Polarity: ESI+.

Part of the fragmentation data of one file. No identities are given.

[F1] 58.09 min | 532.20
* 466.1000 ... 13
* 532.2000 ... 100
